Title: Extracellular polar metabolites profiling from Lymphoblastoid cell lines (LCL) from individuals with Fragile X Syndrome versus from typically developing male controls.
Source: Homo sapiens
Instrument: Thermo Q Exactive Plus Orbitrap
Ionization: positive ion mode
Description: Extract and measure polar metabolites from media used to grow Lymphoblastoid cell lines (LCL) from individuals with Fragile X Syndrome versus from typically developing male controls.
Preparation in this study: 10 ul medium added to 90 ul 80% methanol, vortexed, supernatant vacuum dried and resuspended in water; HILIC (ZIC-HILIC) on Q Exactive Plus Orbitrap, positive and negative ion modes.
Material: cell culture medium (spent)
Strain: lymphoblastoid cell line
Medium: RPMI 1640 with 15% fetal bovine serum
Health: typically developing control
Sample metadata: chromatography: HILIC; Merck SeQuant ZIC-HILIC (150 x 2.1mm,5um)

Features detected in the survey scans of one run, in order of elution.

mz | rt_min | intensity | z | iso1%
83.050 | 7.61 | 1.0e5 | - | -
165.076 | 7.61 | 9.9e4 | - | -
137.046 | 7.61 | 8.2e4 | - | -
192.138 | 7.61 | 3.9e4 | - | -
417.212 | 7.61 | 3.7e4 | - | -
129.055 | 7.63 | 2.1e5 | - | -
212.085 | 7.63 | 1.0e5 | - | -
373.150 | 7.63 | 7.7e4 | - | -
194.010 | 7.63 | 6.6e4 | - | -
707.074 | 7.63 | 6.1e4 | - | -
663.452 | 7.63 | 4.9e4 | - | -
344.041 | 7.63 | 4.5e4 | - | -
81.034 | 7.63 | 4.5e4 | - | -
660.063 | 7.63 | 3.5e4 | - | -
332.117 | 7.65 | 1.1e5 | - | -
219.097 | 7.65 | 5.6e4 | - | -
196.007 | 7.65 | 5.3e4 | - | -
152.983 | 7.65 | 5.2e4 | - | -
154.980 | 7.65 | 4.3e4 | - | -
264.053 | 7.68 | 2.1e5 | - | -
115.095 | 7.68 | 6.9e4 | - | -
188.103 | 7.68 | 6.5e4 | - | -
100.051 | 7.68 | 5.6e4 | - | -
416.193 | 7.70 | 4.4e5 | - | -
234.097 | 7.70 | 2.5e5 | - | -
283.140 | 7.70 | 2.5e5 | - | -
241.129 | 7.70 | 2.0e5 | - | -
286.139 | 7.70 | 1.8e5 | - | -
182.033 | 7.70 | 1.6e5 | - | -
337.160 | 7.70 | 1.4e5 | - | -
80.948 | 7.70 | 1.4e5 | - | -
241.032 | 7.70 | 1.3e5 | - | -
415.196 | 7.70 | 1.3e5 | - | -
141.006 | 7.70 | 1.0e5 | - | -
214.099 | 7.70 | 9.6e4 | - | -
133.061 | 7.70 | 9.0e4 | - | -
212.106 | 7.70 | 9.0e4 | - | -
182.085 | 7.70 | 8.7e4 | - | -
82.945 | 7.70 | 6.3e4 | - | -
243.029 | 7.70 | 5.0e4 | - | -
178.035 | 7.70 | 4.5e4 | - | -
413.181 | 7.73 | 1.5e5 | - | -
265.103 | 7.73 | 1.2e5 | - | -
142.074 | 7.73 | 1.0e5 | - | -
244.118 | 7.73 | 6.8e4 | - | -
163.112 | 7.73 | 4.3e4 | - | -
267.173 | 7.75 | 1.4e5 | - | -
283.122 | 7.75 | 1.1e5 | - | -
248.113 | 7.75 | 1.0e5 | - | -
217.979 | 7.75 | 7.7e4 | - | -
428.275 | 7.75 | 7.0e4 | - | -
354.077 | 7.75 | 6.4e4 | - | -
176.953 | 7.75 | 6.2e4 | - | -
169.097 | 7.75 | 4.8e4 | - | -
951.154 | 7.77 | 2.6e5 | - | -
284.196 | 7.77 | 2.1e5 | - | -
355.171 | 7.77 | 9.5e4 | - | -
288.119 | 7.77 | 8.8e4 | - | -
282.064 | 7.77 | 8.6e4 | - | -
314.084 | 7.77 | 8.3e4 | - | -
82.014 | 7.77 | 8.2e4 | - | -
280.043 | 7.77 | 8.1e4 | - | -
164.128 | 7.77 | 5.4e4 | - | -
393.117 | 7.80 | 4.7e5 | - | -
233.063 | 7.80 | 3.9e5 | - | -
292.102 | 7.80 | 3.1e5 | - | -
304.100 | 7.80 | 1.4e5 | - | -
403.425 | 7.80 | 8.7e4 | - | -
314.145 | 7.80 | 7.7e4 | - | -
201.087 | 7.80 | 6.3e4 | - | -
166.064 | 7.80 | 4.7e4 | - | -
950.819 | 7.82 | 3.5e5 | - | -
405.189 | 7.82 | 3.3e5 | - | -
115.964 | 7.82 | 1.8e5 | - | -
303.118 | 7.82 | 1.5e5 | - | -
495.075 | 7.82 | 1.2e5 | - | -
216.981 | 7.82 | 9.0e4 | - | -
241.118 | 7.82 | 7.8e4 | - | -
74.099 | 7.82 | 7.5e4 | - | -
172.072 | 7.82 | 6.3e4 | - | -
180.138 | 7.82 | 6.1e4 | - | -
146.081 | 7.85 | 4.3e5 | - | -
140.068 | 7.85 | 4.2e5 | - | -
190.107 | 7.85 | 3.8e5 | - | -
351.158 | 7.85 | 3.5e5 | - | -
191.102 | 7.85 | 1.8e5 | - | -
306.030 | 7.85 | 1.5e5 | - | -
142.134 | 7.85 | 1.5e5 | - | -
261.121 | 7.85 | 1.2e5 | - | -
951.264 | 7.85 | 1.2e5 | - | -
204.066 | 7.85 | 1.1e5 | - | -
415.210 | 7.85 | 9.8e4 | - | -
211.962 | 7.85 | 8.6e4 | - | -
299.135 | 7.85 | 6.5e4 | - | -
180.086 | 7.87 | 4.7e5 | - | -
244.079 | 7.87 | 4.3e5 | - | -
950.930 | 7.87 | 2.5e5 | - | -
221.063 | 7.87 | 2.3e5 | - | -
141.983 | 7.87 | 2.2e5 | - | -
383.115 | 7.87 | 1.3e5 | - | -
206.991 | 7.87 | 1.2e5 | - | -
406.131 | 7.87 | 9.8e4 | - | -
161.092 | 7.87 | 8.7e4 | - | -
117.960 | 7.87 | 8.1e4 | - | -
382.151 | 7.87 | 8.1e4 | - | -
227.100 | 7.87 | 7.9e4 | - | -
144.993 | 7.87 | 7.8e4 | - | -
158.986 | 7.89 | 3.5e5 | - | -
179.037 | 7.89 | 3.3e5 | - | -
144.065 | 7.89 | 3.1e5 | - | -
216.066 | 7.89 | 2.3e5 | - | -
158.030 | 7.89 | 2.0e5 | - | -
98.060 | 7.89 | 1.8e5 | - | -
316.100 | 7.89 | 1.6e5 | - | -
172.985 | 7.89 | 1.3e5 | - | -
128.954 | 7.89 | 1.1e5 | - | -
181.014 | 7.89 | 1.1e5 | - | -
745.896 | 7.89 | 1.1e5 | - | -
371.155 | 7.89 | 9.9e4 | - | -
160.984 | 7.89 | 7.4e4 | - | -
142.142 | 7.89 | 6.4e4 | - | -
199.056 | 7.92 | 2.9e5 | - | -
365.105 | 7.92 | 2.5e5 | - | -
950.708 | 7.92 | 1.8e5 | - | -
216.007 | 7.92 | 1.7e5 | - | -
251.017 | 7.92 | 1.6e5 | - | -
156.042 | 7.92 | 1.4e5 | - | -
198.007 | 7.92 | 1.4e5 | - | -
413.083 | 7.92 | 1.3e5 | - | -
322.098 | 7.92 | 1.1e5 | - | -
214.067 | 7.92 | 7.8e4 | - | -
188.066 | 7.94 | 3.4e5 | - | -
602.189 | 7.94 | 2.0e5 | - | -
180.062 | 7.94 | 1.9e5 | - | -
950.597 | 7.94 | 1.9e5 | - | -
281.029 | 7.94 | 1.8e5 | - | -
579.150 | 7.94 | 1.6e5 | - | -
263.017 | 7.94 | 1.5e5 | - | -
307.100 | 7.94 | 1.4e5 | - | -
251.123 | 7.94 | 1.1e5 | - | -
273.108 | 7.96 | 3.9e5 | - | -
96.056 | 7.96 | 2.3e5 | - | -
785.047 | 7.96 | 1.8e5 | - | -
335.094 | 7.96 | 1.7e5 | - | -
259.140 | 7.96 | 1.4e5 | - | -
218.045 | 7.96 | 1.0e5 | - | -
252.144 | 7.96 | 9.2e4 | - | -
408.078 | 7.96 | 8.9e4 | - | -
758.217 | 7.96 | 8.6e4 | - | -
951.038 | 7.99 | 2.9e5 | - | -
386.146 | 7.99 | 2.8e5 | - | -
132.052 | 7.99 | 2.7e5 | - | -
500.177 | 7.99 | 1.8e5 | - | -
469.078 | 7.99 | 1.5e5 | - | -
149.060 | 7.99 | 1.1e5 | - | -
385.150 | 7.99 | 8.3e4 | - | -
319.039 | 8.01 | 3.0e5 | - | -
199.015 | 8.01 | 1.5e5 | - | -
190.051 | 8.01 | 1.1e5 | - | -
353.185 | 8.04 | 1.5e5 | - | -
320.114 | 8.04 | 1.4e5 | - | -
214.056 | 8.04 | 1.2e5 | - | -
122.097 | 8.04 | 1.1e5 | - | -
164.092 | 8.06 | 4.4e5 | - | -
184.045 | 8.06 | 3.5e5 | - | -
115.050 | 8.06 | 3.1e5 | - | -
828.551 | 8.06 | 3.1e5 | - | -
144.982 | 8.06 | 2.8e5 | - | -
389.047 | 8.06 | 1.8e5 | - | -
343.164 | 8.08 | 4.0e5 | - | -
253.022 | 8.08 | 3.1e5 | - | -
343.054 | 8.08 | 2.6e5 | - | -
87.079 | 8.08 | 2.1e5 | - | -
270.038 | 8.08 | 2.1e5 | - | -
124.024 | 8.08 | 2.0e5 | - | -
163.060 | 8.08 | 1.7e5 | - | -
153.102 | 8.08 | 1.2e5 | - | -
259.107 | 8.08 | 1.0e5 | - | -
221.018 | 8.11 | 2.9e5 | - | -
166.086 | 8.11 | 2.3e5 | - | -
803.844 | 8.11 | 2.2e5 | - | -
174.076 | 8.11 | 1.8e5 | - | -
127.039 | 8.11 | 1.8e5 | - | -
194.097 | 8.11 | 1.8e5 | - | -
176.088 | 8.11 | 1.4e5 | - | -
292.122 | 8.11 | 1.2e5 | - | -
210.031 | 8.11 | 1.2e5 | - | -
198.097 | 8.13 | 4.2e5 | - | -
140.986 | 8.13 | 4.0e5 | - | -
170.032 | 8.13 | 3.8e5 | - | -
211.028 | 8.13 | 2.0e5 | - | -
468.140 | 8.13 | 2.0e5 | - | -
97.029 | 8.13 | 1.6e5 | - | -
72.056 | 8.13 | 1.4e5 | - | -
209.033 | 8.15 | 4.7e5 | - | -
132.027 | 8.15 | 3.9e5 | - | -
129.071 | 8.15 | 2.2e5 | - | -
349.109 | 8.15 | 1.9e5 | - | -
389.178 | 8.15 | 1.4e5 | - | -
229.129 | 8.18 | 2.6e5 | - | -
143.154 | 8.18 | 2.2e5 | - | -
302.134 | 8.20 | 3.9e5 | - | -
347.084 | 8.20 | 3.8e5 | - | -
217.129 | 8.20 | 2.7e5 | - | -
901.861 | 8.20 | 2.3e5 | - | -
416.373 | 8.20 | 2.1e5 | - | -
145.050 | 8.20 | 1.8e5 | - | -
152.051 | 8.20 | 1.5e5 | - | -
254.020 | 8.20 | 1.4e5 | - | -
189.087 | 8.22 | 2.7e5 | - | -
389.166 | 8.22 | 2.0e5 | - | -
89.108 | 8.22 | 1.3e5 | - | -
97.084 | 8.22 | 1.2e5 | - | -
358.065 | 8.25 | 4.7e5 | - | -
147.090 | 8.25 | 4.5e5 | - | -
200.033 | 8.25 | 3.5e5 | - | -
107.061 | 8.25 | 3.4e5 | - | -
184.108 | 8.25 | 2.9e5 | - | -
147.055 | 8.25 | 2.6e5 | - | -
230.096 | 8.25 | 2.4e5 | - | -
318.129 | 8.25 | 2.4e5 | - | -
95.013 | 8.25 | 2.1e5 | - | -
138.102 | 8.25 | 2.0e5 | - | -
360.060 | 8.25 | 1.9e5 | - | -
314.324 | 8.25 | 1.4e5 | - | -
85.051 | 8.27 | 2.8e5 | - | -
380.047 | 8.27 | 2.1e5 | - | -
245.020 | 8.27 | 1.4e5 | - | -
147.108 | 8.27 | 1.4e5 | - | -
357.107 | 8.29 | 4.3e5 | - | -
140.070 | 8.29 | 3.2e5 | - | -
129.055 | 8.29 | 2.6e5 | - | -
372.044 | 8.29 | 1.6e5 | - | -
128.143 | 8.29 | 1.2e5 | - | -
210.072 | 8.32 | 4.7e5 | - | -
103.087 | 8.32 | 4.6e5 | - | -
111.044 | 8.32 | 4.2e5 | - | -
293.145 | 8.32 | 2.9e5 | - | -
158.165 | 8.32 | 2.8e5 | - | -
83.050 | 8.32 | 2.7e5 | - | -
373.042 | 8.32 | 2.2e5 | - | -
136.076 | 8.32 | 1.9e5 | - | -
97.055 | 8.32 | 1.3e5 | - | -
182.081 | 8.34 | 3.4e5 | - | -
82.066 | 8.34 | 3.2e5 | - | -
246.018 | 8.34 | 2.3e5 | - | -
112.112 | 8.34 | 2.0e5 | - | -
350.062 | 8.34 | 1.8e5 | - | -
181.097 | 8.34 | 1.4e5 | - | -
365.202 | 8.37 | 3.8e5 | - | -
337.044 | 8.37 | 2.8e5 | - | -
495.134 | 8.37 | 2.7e5 | - | -
81.034 | 8.37 | 2.3e5 | - | -
110.027 | 8.37 | 2.2e5 | - | -
97.040 | 8.37 | 1.7e5 | - | -
461.183 | 8.37 | 1.7e5 | - | -
153.066 | 8.37 | 1.6e5 | - | -
129.063 | 8.37 | 1.5e5 | - | -
337.096 | 8.39 | 4.7e5 | - | -
286.150 | 8.39 | 4.7e5 | - | -
130.040 | 8.39 | 4.5e5 | - | -
81.045 | 8.39 | 3.8e5 | - | -
160.108 | 8.39 | 2.9e5 | - | -
225.123 | 8.39 | 1.9e5 | - | -
84.054 | 8.39 | 1.1e5 | - | -
912.794 | 8.41 | 1.9e5 | - | -
127.087 | 8.44 | 2.3e5 | - | -
188.012 | 8.44 | 1.8e5 | - | -
230.007 | 8.44 | 1.7e5 | - | -
144.102 | 8.44 | 1.1e5 | - | -
359.026 | 8.44 | 8.0e4 | - | -
74.024 | 8.46 | 2.4e5 | - | -
261.144 | 8.46 | 2.3e5 | - | -
84.081 | 8.46 | 2.2e5 | - | -
315.127 | 8.46 | 1.8e5 | - | -
110.074 | 8.46 | 1.1e5 | - | -
295.113 | 8.48 | 4.6e5 | - | -
186.017 | 8.48 | 3.0e5 | - | -
212.100 | 8.48 | 3.0e5 | - | -
211.108 | 8.48 | 2.7e5 | - | -
235.080 | 8.48 | 2.0e5 | - | -
238.118 | 8.48 | 1.7e5 | - | -
321.033 | 8.48 | 1.6e5 | - | -
128.082 | 8.48 | 1.4e5 | - | -
341.316 | 8.48 | 1.3e5 | - | -
301.099 | 8.51 | 2.4e5 | - | -
357.031 | 8.51 | 2.2e5 | - | -
323.081 | 8.51 | 2.1e5 | - | -
124.041 | 8.51 | 1.8e5 | - | -
158.117 | 8.51 | 9.3e4 | - | -
156.070 | 8.53 | 2.0e5 | - | -
343.015 | 8.53 | 1.2e5 | - | -
120.045 | 8.53 | 1.2e5 | - | -
344.049 | 8.53 | 1.0e5 | - | -
196.057 | 8.53 | 9.7e4 | - | -
117.066 | 8.56 | 1.2e5 | - | -
576.192 | 8.56 | 1.0e5 | - | -
112.051 | 8.56 | 6.6e4 | - | -
109.076 | 8.58 | 1.4e5 | - | -
165.102 | 8.58 | 1.0e5 | - | -
244.098 | 8.58 | 1.0e5 | - | -
148.133 | 8.58 | 9.5e4 | - | -
124.076 | 8.58 | 6.6e4 | - | -
255.097 | 8.60 | 2.4e5 | - | -
112.095 | 8.60 | 1.6e5 | - | -
167.081 | 8.60 | 1.3e5 | - | -
150.014 | 8.60 | 1.1e5 | - | -
197.092 | 8.60 | 9.3e4 | - | -
252.048 | 8.60 | 7.3e4 | - | -
204.087 | 8.60 | 6.9e4 | - | -
257.128 | 8.63 | 1.6e5 | - | -
338.080 | 8.63 | 1.2e5 | - | -
110.068 | 8.63 | 8.8e4 | - | -
288.074 | 8.63 | 8.2e4 | - | -
128.954 | 8.63 | 8.0e4 | - | -
316.098 | 8.63 | 7.6e4 | - | -
336.033 | 8.63 | 5.5e4 | - | -
199.108 | 8.63 | 5.1e4 | - | -
265.069 | 8.65 | 2.7e5 | - | -
438.201 | 8.65 | 2.7e5 | - | -
260.074 | 8.65 | 1.7e5 | - | -
275.072 | 8.65 | 1.6e5 | - | -
366.108 | 8.65 | 1.1e5 | - | -
381.078 | 8.65 | 9.3e4 | - | -
302.083 | 8.65 | 8.2e4 | - | -
198.088 | 8.67 | 2.8e5 | - | -
76.040 | 8.67 | 2.8e5 | - | -
869.368 | 8.67 | 1.3e5 | - | -
216.007 | 8.67 | 9.5e4 | - | -
164.128 | 8.67 | 6.7e4 | - | -
264.118 | 8.67 | 6.5e4 | - | -
156.070 | 8.70 | 2.7e5 | - | -
228.111 | 8.70 | 2.3e5 | - | -
181.108 | 8.70 | 2.2e5 | - | -
361.059 | 8.70 | 1.7e5 | - | -
214.012 | 8.70 | 1.7e5 | - | -
209.103 | 8.70 | 1.6e5 | - | -
111.069 | 8.70 | 1.5e5 | - | -
361.046 | 8.70 | 1.4e5 | - | -
87.044 | 8.70 | 1.4e5 | - | -
381.030 | 8.70 | 1.2e5 | - | -
264.059 | 8.70 | 1.1e5 | - | -
164.082 | 8.70 | 1.0e5 | - | -
145.097 | 8.70 | 8.4e4 | - | -
140.070 | 8.70 | 7.8e4 | - | -
119.090 | 8.70 | 7.6e4 | - | -
383.027 | 8.70 | 7.5e4 | - | -
384.114 | 8.70 | 7.4e4 | - | -
114.128 | 8.70 | 7.3e4 | - | -
146.154 | 8.70 | 5.4e4 | - | -
148.055 | 8.72 | 3.6e5 | - | -
351.033 | 8.72 | 3.4e5 | - | -
161.128 | 8.72 | 3.3e5 | - | -
156.083 | 8.72 | 2.8e5 | - | -
203.114 | 8.72 | 2.2e5 | - | -
211.056 | 8.72 | 1.5e5 | - | -
245.006 | 8.72 | 1.3e5 | - | -
201.017 | 8.72 | 1.3e5 | - | -
375.010 | 8.72 | 1.2e5 | - | -
152.082 | 8.72 | 1.1e5 | - | -
110.075 | 8.72 | 9.9e4 | - | -
309.022 | 8.72 | 9.3e4 | - | -
876.878 | 8.72 | 8.1e4 | 2 | 100
352.030 | 8.72 | 8.0e4 | - | -
194.085 | 8.75 | 3.6e5 | - | -
373.015 | 8.75 | 3.0e5 | - | -
394.996 | 8.75 | 1.3e5 | - | -
82.053 | 8.75 | 1.1e5 | - | -
180.077 | 8.75 | 9.9e4 | - | -
226.037 | 8.75 | 7.7e4 | - | -
154.097 | 8.75 | 7.7e4 | - | -
224.066 | 8.75 | 7.5e4 | - | -
179.126 | 8.75 | 7.5e4 | - | -
180.062 | 8.75 | 7.2e4 | - | -
128.107 | 8.75 | 7.0e4 | - | -
252.082 | 8.75 | 6.9e4 | - | -
138.091 | 8.75 | 5.5e4 | - | -
76.040 | 8.77 | 4.1e5 | - | -
339.064 | 8.77 | 3.9e5 | 1 | 20
85.029 | 8.77 | 3.2e5 | - | -
170.042 | 8.77 | 3.0e5 | - | -
149.057 | 8.77 | 2.7e5 | - | -
868.366 | 8.77 | 2.6e5 | 2 | 99
912.661 | 8.77 | 1.5e5 | - | -
912.728 | 8.77 | 1.4e5 | - | -
353.028 | 8.77 | 1.4e5 | - | -
237.087 | 8.77 | 1.1e5 | - | -
359.049 | 8.77 | 1.0e5 | - | -
195.113 | 8.77 | 9.8e4 | - | -
151.086 | 8.77 | 8.8e4 | - | -
299.036 | 8.77 | 8.6e4 | - | -
137.107 | 8.77 | 8.4e4 | - | -
256.081 | 8.77 | 6.9e4 | - | -
127.123 | 8.77 | 6.8e4 | - | -
168.065 | 8.77 | 6.0e4 | - | -
172.097 | 8.77 | 5.9e4 | - | -
204.134 | 8.79 | 3.3e5 | - | -
131.034 | 8.79 | 2.7e5 | - | -
216.063 | 8.79 | 2.1e5 | - | -
140.986 | 8.79 | 1.9e5 | - | -
